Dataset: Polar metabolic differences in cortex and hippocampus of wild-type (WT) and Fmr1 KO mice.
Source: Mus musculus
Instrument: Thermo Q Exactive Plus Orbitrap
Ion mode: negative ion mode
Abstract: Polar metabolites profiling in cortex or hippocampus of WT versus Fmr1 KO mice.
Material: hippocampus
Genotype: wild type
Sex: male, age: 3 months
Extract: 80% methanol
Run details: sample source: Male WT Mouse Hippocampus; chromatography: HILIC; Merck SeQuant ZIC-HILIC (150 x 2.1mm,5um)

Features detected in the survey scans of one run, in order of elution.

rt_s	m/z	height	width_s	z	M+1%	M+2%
140	174.022	9.0e4	23	-	-	-
140	139.050	5.0e4	13	-	-	-
140	152.045	3.7e4	9	-	-	-
140	138.030	3.4e4	12	-	-	-
140	888.625	3.3e4	13	-	-	-
140	159.030	3.2e4	10	-	-	-
142	214.967	7.3e4	19	-	-	-
143	135.944	4.2e4	69	-	-	-
143	150.001	4.2e4	22	-	-	-
143	137.023	4.0e4	25	-	-	-
143	198.006	3.5e4	20	-	-	-
143	925.478	2.9e4	9	-	-	-
145	138.019	1.3e5	22	-	-	-
145	928.973	5.7e4	33	-	-	-
145	903.967	4.3e4	49	-	-	-
145	151.039	4.0e4	32	-	-	-
146	91.029	3.1e5	6	-	-	-
146	131.070	7.5e4	42	-	-	-
146	213.089	6.5e4	17	-	-	-
146	202.073	5.8e4	17	-	-	-
146	119.060	5.4e4	17	-	-	-
146	162.078	5.1e4	12	-	-	-
146	212.094	4.9e4	17	-	-	-
146	133.059	4.2e4	17	-	-	-
146	174.066	3.6e4	17	-	-	-
146	211.061	3.5e4	15	-	-	-
147	180.033	1.3e5	26	-	-	-
147	162.066	1.2e5	17	-	-	-
147	188.092	6.5e4	58	-	-	-
147	216.089	6.1e4	12	-	-	-
147	184.062	6.1e4	6	-	-	-
147	158.046	5.2e4	17	-	-	-
147	200.093	5.1e4	6	-	-	-
147	172.990	4.8e4	16	-	-	-
147	158.071	4.7e4	6	-	-	-
147	191.093	4.3e4	4	-	-	-
147	150.030	3.9e4	6	-	-	-
147	176.082	3.8e4	6	-	-	-
147	110.043	3.2e4	10	-	-	-
149	930.988	3.1e4	17	-	-	-
150	154.946	3.2e4	17	-	-	-
152	136.051	3.3e5	15	-	-	-
152	163.062	3.1e5	16	-	-	-
152	122.035	3.0e5	15	-	-	-
152	123.055	2.8e5	17	-	-	-
152	107.024	2.6e5	15	-	-	-
152	124.050	2.5e5	15	-	-	-
152	175.062	2.4e5	16	-	-	-
152	81.044	2.3e5	16	-	-	-
152	144.056	2.2e5	10	-	-	-
152	173.082	2.1e5	10	-	-	-
152	121.040	2.1e5	38	-	-	-
152	198.078	2.1e5	10	-	-	-
152	189.077	2.0e5	10	-	-	-
152	172.062	1.9e5	15	-	-	-
152	177.077	1.9e5	10	-	-	-
152	110.035	1.9e5	15	-	-	-
152	146.071	1.8e5	17	-	-	-
152	108.019	1.7e5	30	-	-	-
152	149.046	1.7e5	10	-	-	-
152	138.066	1.6e5	17	-	-	-
152	173.046	1.5e5	16	-	-	-
152	187.062	1.5e5	10	-	-	-
152	93.008	1.5e5	22	-	-	-
152	116.024	1.4e5	6	-	-	-
152	96.055	1.3e5	10	-	-	-
152	95.024	1.3e5	15	-	-	-
152	161.046	1.3e5	10	-	-	-
152	225.089	1.3e5	4	1	3	-
152	160.051	1.2e5	10	-	-	-
152	183.067	1.2e5	10	-	-	-
152	185.082	1.2e5	65	-	-	-
152	134.071	1.2e5	15	-	-	-
152	190.073	1.2e5	9	-	-	-
152	161.082	1.1e5	15	-	-	-
152	156.056	1.1e5	6	-	-	-
152	165.077	1.1e5	15	-	-	-
152	174.078	1.0e5	6	-	-	-
152	111.055	1.0e5	15	-	-	-
152	146.035	1.0e5	30	-	-	-
152	214.073	1.0e5	9	-	-	-
152	135.055	9.7e4	16	-	-	-
152	117.019	9.2e4	6	-	-	-
152	191.057	9.1e4	25	-	-	-
152	123.019	8.7e4	10	-	-	-
152	164.082	8.2e4	15	-	-	-
152	151.050	7.7e4	20	-	-	-
152	228.089	7.6e4	4	-	-	-
152	97.039	7.6e4	16	-	-	-
152	203.093	7.4e4	15	-	-	-
152	237.089	7.3e4	4	-	-	-
152	135.066	7.2e4	22	-	-	-
152	96.008	7.0e4	26	-	-	-
152	94.029	6.1e4	20	-	-	-
152	224.094	6.1e4	4	-	-	-
152	199.062	5.8e4	6	-	-	-
152	239.105	5.7e4	6	-	-	-
152	127.050	5.4e4	54	-	-	-
152	227.104	4.7e4	4	-	-	-
152	243.100	4.7e4	8	-	-	-
152	229.084	4.6e4	4	-	-	-
152	223.073	4.5e4	4	-	-	-
152	255.100	4.3e4	4	-	-	-
152	116.034	3.7e4	12	-	-	-
152	112.039	3.7e4	113	-	-	-
152	252.100	3.7e4	4	-	-	-
152	266.116	3.7e4	4	-	-	-
152	84.008	3.5e4	109	-	-	-
152	240.089	3.3e4	4	-	-	-
152	264.100	3.3e4	4	-	-	-
152	230.068	3.3e4	4	-	-	-
152	257.116	3.1e4	4	-	-	-
152	226.073	3.1e4	10	-	-	-
152	215.093	3.0e4	13	-	-	-
152	226.109	3.0e4	6	-	-	-
152	282.111	3.0e4	4	-	-	-
152	269.116	2.9e4	6	-	-	-
153	933.505	3.7e4	12	-	-	-
153	136.996	3.4e4	52	-	-	-
155	938.485	3.3e4	17	-	-	-
156	150.066	2.9e5	16	-	-	-
156	82.040	2.3e5	17	-	-	-
156	90.008	2.2e5	12	-	-	-
156	114.018	1.3e5	10	-	-	-
156	165.978	1.2e5	16	-	-	-
156	86.023	1.1e5	38	-	-	-
156	108.055	1.1e5	16	-	-	-
156	99.019	9.2e4	28	-	-	-
156	100.039	4.7e4	16	-	-	-
156	78.744	4.1e4	16	-	-	-
156	153.030	3.0e4	7	-	-	-
158	74.989	3.2e4	97	-	-	-
159	204.124	6.5e4	32	-	-	-
159	249.023	4.1e4	15	1	10	-
162	158.081	4.4e4	72	-	-	-
163	91.029	2.7e5	13	-	-	-
163	163.075	3.2e4	19	-	-	-
163	807.549	3.2e4	16	-	-	-
163	135.030	2.9e4	12	-	-	-
165	101.059	1.5e5	41	-	-	-
165	134.046	8.6e4	10	-	-	-
168	213.143	3.0e4	17	-	-	-
169	188.985	1.7e5	14	-	-	-
169	710.021	4.9e4	30	-	-	-
169	78.707	4.3e4	7	-	-	-
171	89.013	6.4e4	13	-	-	-
171	230.104	5.0e4	4	-	-	-
171	78.744	4.9e4	12	-	-	-
171	110.043	3.5e4	49	-	-	-
171	178.061	3.4e4	6	-	-	-
171	199.061	3.2e4	6	-	-	-
172	162.957	3.3e4	36	-	-	-
172	78.965	3.1e4	7	-	-	-
174	98.948	1.2e5	13	-	-	-
174	132.048	8.2e4	30	-	-	-
174	624.789	3.2e4	22	-	-	-
175	100.945	3.8e4	13	-	-	-
175	166.065	3.2e4	54	-	-	-
176	614.286	1.4e5	12	1	23	-
176	615.039	7.3e4	11	-	-	-
176	180.015	5.8e4	23	-	-	-
176	133.086	4.0e4	27	-	-	-
177	625.291	3.0e4	29	-	-	-
178	101.059	1.5e5	45	-	-	-
178	819.719	7.7e4	6	-	-	-
178	820.054	5.6e4	11	-	-	-
178	126.038	3.5e4	23	-	-	-
178	622.047	3.3e4	7	-	-	-
178	929.473	2.9e4	7	-	-	-
178	621.294	3.5e4	12	2	81	-
179	614.537	1.7e5	12	1	9	-
179	94.003	4.2e4	6	-	-	-
179	304.079	3.0e4	13	-	-	-
181	614.788	1.2e5	11	-	-	-
181	621.545	5.1e4	11	-	-	-
182	190.054	2.4e5	52	-	-	-
182	241.083	1.6e5	29	-	-	-
182	124.050	1.4e5	23	-	-	-
182	214.073	6.6e4	4	-	-	-
182	160.062	5.1e4	7	-	-	-
182	162.078	5.0e4	22	-	-	-
182	139.050	4.6e4	13	-	-	-
182	166.061	4.6e4	49	-	-	-
182	200.057	4.5e4	20	-	-	-
182	170.081	3.9e4	56	-	-	-
182	277.060	3.7e4	26	-	-	-
182	151.061	3.6e4	11	-	-	-
182	229.084	3.5e4	4	-	-	-
182	199.062	3.4e4	9	-	-	-
182	98.035	3.3e4	13	-	-	-
182	140.045	3.2e4	7	-	-	-
182	205.072	3.1e4	7	-	-	-
182	132.019	3.0e4	10	-	-	-
184	479.302	3.1e4	20	-	-	-
186	110.999	6.7e4	257	-	-	-
186	136.996	3.4e4	113	-	-	-
186	158.035	3.4e4	11	-	-	-
186	173.117	3.0e4	35	-	-	-
186	169.061	2.9e4	13	-	-	-
188	218.049	1.7e5	37	-	-	-
